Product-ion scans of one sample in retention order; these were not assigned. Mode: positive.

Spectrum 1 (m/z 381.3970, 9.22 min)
- large: 379.788,379.387,379.334,365.338,362.293,345.321,344.866,331.106,319.218,313.198,313.173,305.259,295.336,295.160,226.948,199.177,158.958,152.184,127.138,127.107,110.120,109.101,107.965,97.871

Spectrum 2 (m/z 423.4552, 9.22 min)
- large: 421.221,421.124,385.197,381.297,357.160,352.102,341.229,337.037,331.334,313.666,294.212,288.921,242.846,226.954,188.103

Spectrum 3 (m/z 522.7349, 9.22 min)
- large: 501.845,451.695,443.219,425.205,423.340,387.120,381.286,270.310,255.261,208.152,184.978,162.998,158.966

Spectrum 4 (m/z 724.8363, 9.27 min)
- large: 722.434,721.488,720.624,696.537,658.127,565.766,524.835,520.826,489.433,488.429,488.394,474.417,472.825,472.304,460.397,436.808,430.910,399.224,393.098,364.926,347.217,313.268,310.916,239.093,226.953,162.112,148.073,129.985

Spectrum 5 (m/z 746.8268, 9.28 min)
- large: 711.379,710.388,709.377,693.345,673.597,672.579,660.566,659.558,270.852,252.031,151.035
- small: 714.309,711.520,698.292,661.566,436.188,421.340,405.282,389.300,369.252,362.925,348.289,330.907,326.887,226.951,200.950,158.969,101.054

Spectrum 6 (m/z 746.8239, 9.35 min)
- large: 711.380,710.382,709.458,709.380,661.567,659.558,613.127,411.276,386.238,385.234,158.966
- small: 739.608,673.594,662.601,654.304,632.948,615.805,603.533,571.536,505.855,450.807,447.910,426.860,407.098,351.344,283.941,221.134,216.074

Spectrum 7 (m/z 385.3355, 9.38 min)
- large: 383.443,383.381,383.318,383.277,383.213,382.439,382.301,366.317,356.067,325.294,320.859,314.851,287.166,287.121,286.309,270.276,252.874,220.932,214.927,209.121,204.972,161.093,159.118,149.133,140.958,114.059,109.099,100.076

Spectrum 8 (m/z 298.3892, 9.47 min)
- large: 257.265,256.263
- small: 296.297,281.056,258.266,252.882,251.110,238.257,228.982,218.889,197.085,184.891,159.979,151.123,102.992

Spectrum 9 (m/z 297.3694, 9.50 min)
- large: 257.265,256.263,179.120,158.964
- small: 258.269,241.013,238.247,233.107,226.951,203.144,184.983,184.885,130.126,103.054,82.973,70.014

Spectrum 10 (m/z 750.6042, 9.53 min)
- large: 712.382,711.379,710.386,709.380
- small: 748.620,747.855,747.626,746.620,713.382,712.040,693.355,686.944,686.491,684.399,675.612,661.583,636.873,580.092,547.869,486.413,475.422,475.387,474.372,311.935,307.240,261.156,226.951,200.953

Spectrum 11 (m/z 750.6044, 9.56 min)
- large: 712.383,711.379,710.382,709.380
- small: 748.635,748.503,747.621,747.512,746.625,714.391,713.386,711.452,704.858,696.360,660.561,659.550,566.912,537.500,467.523,385.278,385.232,378.896,350.055,305.234,288.928,230.931,226.950,144.103

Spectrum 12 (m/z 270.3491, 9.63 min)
- large: 268.186,244.871,238.164,227.040,226.219,225.185,221.981,211.197,207.172,191.992,184.885,166.997,158.962,158.109,156.965,141.128,135.116,135.049,120.084,111.113

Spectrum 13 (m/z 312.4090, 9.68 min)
- large: 310.310,310.131,310.026,270.275,267.126,260.260,252.272,242.282,236.106,230.133,200.857,190.012,172.167,157.090,153.130,132.129,115.055

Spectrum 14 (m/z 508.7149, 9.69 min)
- large: 506.564,506.379,492.543,484.191,469.170,465.183,459.109,441.210,441.102,439.152,394.006,386.311,349.791,309.203,306.902,304.859,283.315,282.304,270.312,258.280,254.286,252.876,235.290,231.046

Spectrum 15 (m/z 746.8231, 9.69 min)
- large: 711.380,710.388,709.379,693.354,659.560
- small: 710.452,703.708,694.352,691.259,687.508,683.408,680.400,662.567,660.570,654.376,652.611,566.875,540.892,522.604,503.237,489.847,486.421,466.536,420.871,234.168,226.954,158.966,135.079

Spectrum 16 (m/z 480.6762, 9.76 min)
- large: 477.789,477.424,442.909,441.344,435.216,412.112,400.099,397.405,363.904,362.448,345.025,285.298,270.312,256.297,242.272,226.951,220.856

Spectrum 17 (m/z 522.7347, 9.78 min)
- large: 520.579,520.409,515.757,500.303,480.969,480.310,475.053,462.743,461.456,455.271,412.952,388.851,383.297,339.834,308.242,307.191,299.973,288.922,287.071,277.173,275.790,270.319,250.914,242.282,226.944,189.174,184.896,137.136

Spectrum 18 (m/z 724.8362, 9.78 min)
- large: 722.559,721.610,685.430,680.321,553.865,545.436,489.437,488.427,474.415,474.368,471.404,461.406,460.396,382.977,382.845,351.109,341.262,336.923,323.006,315.844,252.877,226.954,162.112
- small: 642.999,627.518,475.433,456.848,253.284

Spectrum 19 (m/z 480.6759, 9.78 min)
- large: 478.527,438.073,437.294,408.915,363.342,279.031,256.302,218.912,208.948,117.107

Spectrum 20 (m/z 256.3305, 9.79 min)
- large: 249.068,248.286,244.209,243.050,241.146,240.162,239.256,238.254,226.256,217.897,215.893,214.052,203.000,194.870,179.173,154.163,123.116,120.984

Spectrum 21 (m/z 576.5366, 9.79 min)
- large: 574.884,574.486,574.394,573.898,573.493,573.434,566.391,565.904,553.378,541.335,539.236,494.946,447.261,442.862,439.744,425.192,408.179,365.268,358.153,310.867,309.060,306.888,294.215,293.185,226.949,158.965

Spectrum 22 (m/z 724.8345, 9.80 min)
- large: 721.545,704.436,686.955,686.431,685.437,630.787,620.416,524.827,490.447,489.447,488.430,486.721,475.414,474.455,474.411,470.554,461.406,460.394,454.359,357.017,306.902,294.932,252.876,226.950,173.150,158.971,138.943,107.965

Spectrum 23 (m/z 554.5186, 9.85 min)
- large: 552.892,552.634,552.599,552.359,551.902,551.634,551.348,551.241,543.878,543.384,523.568,518.835,512.338,492.543,469.394,418.983,417.235,408.239,352.894,350.983,336.931,324.796,322.870,314.738,288.918,284.915,144.079,114.074

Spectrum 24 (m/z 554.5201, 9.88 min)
- large: 552.638,552.311,551.955,551.629,551.346,548.422,543.874,543.379,528.981,521.848,511.091,503.222,495.583,492.563,446.327,439.143,428.274,395.151,381.037,352.892,336.755,298.923,287.159,274.150,254.139,232.129,226.953,214.163

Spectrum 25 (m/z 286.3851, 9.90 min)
- large: 284.326,284.289,274.938,274.110,268.297,264.896,263.903,245.865,233.897,221.220,220.936,220.871,217.076,208.172,207.102,155.175

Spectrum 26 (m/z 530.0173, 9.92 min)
- large: 528.383,527.410,521.355,430.910,428.744,398.890,396.232,362.929,341.335,320.874,306.159,301.215,272.163,263.131,226.949,186.806

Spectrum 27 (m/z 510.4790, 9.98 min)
- large: 508.581
- small: 510.482,508.311,507.322,493.513,471.102,469.376,408.803,408.344,398.231,380.300,362.925,324.076,296.325,292.896,284.320,282.312,269.309,258.286,257.267,256.260,244.949,231.124,226.954,210.123,173.152,133.086,111.112

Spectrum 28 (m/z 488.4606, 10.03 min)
- large: 486.497,486.452,486.381,485.779,485.357,485.286,477.276,458.086,444.996,439.227,430.922,417.790,383.141,352.206,315.151,291.239,263.121,254.136,250.193,243.149,230.924,226.957,170.198

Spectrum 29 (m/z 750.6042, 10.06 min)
- large: 711.378,710.380,709.377
- small: 748.856,748.629,747.849,747.630,746.623,713.508,713.381,712.383,712.298,710.563,709.472,694.337,693.349,659.559,655.320,514.445,505.197,488.451,486.419,476.680,466.528,457.340,376.958,268.851,226.948

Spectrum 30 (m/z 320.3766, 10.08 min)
- large: 318.278,318.175,276.163,252.873,195.866,184.886

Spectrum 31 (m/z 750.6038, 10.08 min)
- large: 746.625,712.379,711.380,710.382,709.381
- small: 748.624,747.835,747.638,746.679,714.390,713.381,711.206,709.270,695.353,694.365,693.344,654.332,653.306,611.842,515.450,454.340,411.478,265.194,251.053,226.949

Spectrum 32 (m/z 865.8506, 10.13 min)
- large: 813.703,797.801,732.650,728.874,670.178,662.821,647.290,592.813,556.877,541.133,456.861,447.906,441.294,430.919,392.156,388.869,381.240,374.881,337.860,294.936,282.278,237.171,226.954,226.792,173.152,158.971,136.954,93.116

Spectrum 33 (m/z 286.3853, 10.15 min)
- large: 284.332,284.293,268.298
- small: 284.176,269.303,268.262,245.875,243.885,242.821,233.907,227.197,220.936,204.875,190.119,163.074,149.136,131.051,122.094

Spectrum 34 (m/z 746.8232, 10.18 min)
- large: 711.378,710.384,709.379,659.556,226.951
- small: 744.885,710.487,709.529,709.255,693.348,676.888,673.605,672.579,662.561,662.033,661.541,660.562,505.864,486.442,475.956,474.932,467.544,388.845,340.344,277.176,238.911,231.197,158.961

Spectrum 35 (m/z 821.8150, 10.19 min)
- large: 806.713,801.663,788.445,774.628,758.844,719.487,618.751,567.357,555.050,534.290,494.565,446.875,441.292,430.912,422.325,416.799,415.759,403.905,393.291,362.922,358.120,329.258,312.142,311.935,310.317,281.002,226.954,189.054

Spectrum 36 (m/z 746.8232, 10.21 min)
- large: 711.386,710.382,709.379,693.367,660.566,659.565
- small: 709.490,705.386,694.348,673.591,672.597,672.584,608.882,570.846,536.794,514.437,484.112,434.984,411.466,388.846,343.131,338.943,259.217,236.160,226.952,214.171,200.955,185.126

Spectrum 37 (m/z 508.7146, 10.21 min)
- large: 506.564,506.535,506.338,501.880,499.854,492.551,490.525,469.027,464.517,446.887,442.870,441.333,439.152,428.209,425.270,424.138,392.352,373.193,324.384,309.164,306.903,284.287,282.340,281.218,258.270,243.283,238.902,226.947

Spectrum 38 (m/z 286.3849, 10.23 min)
- large: 284.325,284.293,281.896,279.120,268.303,265.872,243.109,238.936,237.894,220.939,197.224,194.867,170.916,158.114,146.119,95.084,85.017,66.059

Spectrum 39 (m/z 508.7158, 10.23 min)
- large: 507.154,506.558,495.513,493.556,492.545,492.505,491.812,489.816,472.368,450.803,449.798,439.153,413.272,354.136,306.895,298.314,291.838,282.315,279.194,257.293,256.298,250.064,230.882,226.951,203.011,184.888

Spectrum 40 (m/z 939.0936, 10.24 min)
- large: 467.537,466.533
- small: 890.679,770.839,767.247,740.777,735.037,704.837,669.178,640.781,634.886,495.292,469.539,468.534,466.477,465.522,464.192,463.934,430.916,424.902,403.265,393.168,363.938,362.923,330.903,330.241,235.159,222.079

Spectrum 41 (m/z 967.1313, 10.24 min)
- large: 496.301,495.570,495.299,494.566,226.948
- small: 908.811,896.717,882.190,536.324,513.313,498.310,497.300,496.577,493.555,493.362,489.789,456.838,430.947,430.908,423.946,420.932,413.272,398.354,269.309,242.926,228.951,213.058,158.959

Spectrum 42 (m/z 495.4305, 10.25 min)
- large: 493.845,492.548,473.317,430.913,362.930,270.313,226.950,158.960

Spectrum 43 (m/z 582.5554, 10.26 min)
- large: 580.356,579.580,554.878,547.343,512.298,492.553,479.174,447.898,415.241,379.922,349.914,348.275,324.227,313.201,308.882,301.209,297.295,294.943,226.951,220.939,214.149,117.090,115.113,108.081

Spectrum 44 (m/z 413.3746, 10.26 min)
- large: 411.474,411.321,411.200,410.471,383.321,372.337,372.167,371.164,301.142,197.046,158.969,144.098,137.951,127.114

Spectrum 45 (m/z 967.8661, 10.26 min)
- large: 498.900,497.312,496.302,495.570,495.297,494.566,431.911,362.918,226.947
- small: 860.566,749.016,693.024,645.535,582.875,510.781,499.294,496.554,466.540,445.849,399.280,398.045,359.254,354.683,352.902,303.170,287.011,282.984,242.930

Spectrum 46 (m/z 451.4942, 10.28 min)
- large: 449.731,449.250,449.200,442.980,413.891,413.267,382.293,381.678,373.217,372.176,336.822,327.819,321.199,301.181,247.857,244.925,227.146,190.172

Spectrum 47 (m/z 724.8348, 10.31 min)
- large: 721.463,686.436,685.429,659.680,500.428,490.873,490.432,489.429,488.429,474.412,469.247,461.400,460.446,460.398,451.392,396.319,391.277,385.243,335.884,335.122,320.866,294.941,267.067,253.873,226.952,200.065,186.116,158.962

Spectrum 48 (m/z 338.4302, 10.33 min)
- large: 334.761,322.323,321.312,303.303,269.268,254.246,240.908,237.220,226.210,198.197,177.163,170.153,163.150,156.136,154.124,153.165,153.138,151.150,149.126,144.134,143.127,142.123,135.115,135.006,128.109,123.117,111.079,109.100

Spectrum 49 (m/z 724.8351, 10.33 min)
- large: 721.521,721.471,686.439,685.434,643.771,525.847,491.826,489.430,488.430,487.401,475.417,474.415,470.420,462.396,461.397,460.399,454.343,397.227,392.218,385.231,311.193,295.948,252.876,249.083,226.964,200.964,158.963
- small: 146.981

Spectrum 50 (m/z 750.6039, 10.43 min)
- large: 747.632,746.629,713.381,712.384,711.382,710.387,709.381
- small: 748.640,747.843,747.529,746.840,709.279,690.387,685.447,672.602,660.557,659.556,594.821,514.433,444.859,441.155,414.844,362.921,277.140,226.951,216.962,188.133,151.023

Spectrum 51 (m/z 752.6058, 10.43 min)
- large: 712.382,711.379,710.384,709.379
- small: 750.669,750.408,713.388,709.543,700.587,695.349,694.346,693.362,657.312,635.876,615.032,546.585,500.750,486.423,482.368,474.392,442.876,422.788,388.845,379.784,310.314,251.107,226.952,94.067

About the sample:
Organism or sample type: Cyanobacteria
Instrument: maXis
Preparation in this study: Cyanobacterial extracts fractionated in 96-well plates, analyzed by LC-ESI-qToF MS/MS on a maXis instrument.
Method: LC-ESI-qToF MS/MS, maXis
Dataset: Cyanobacteria
MassIVE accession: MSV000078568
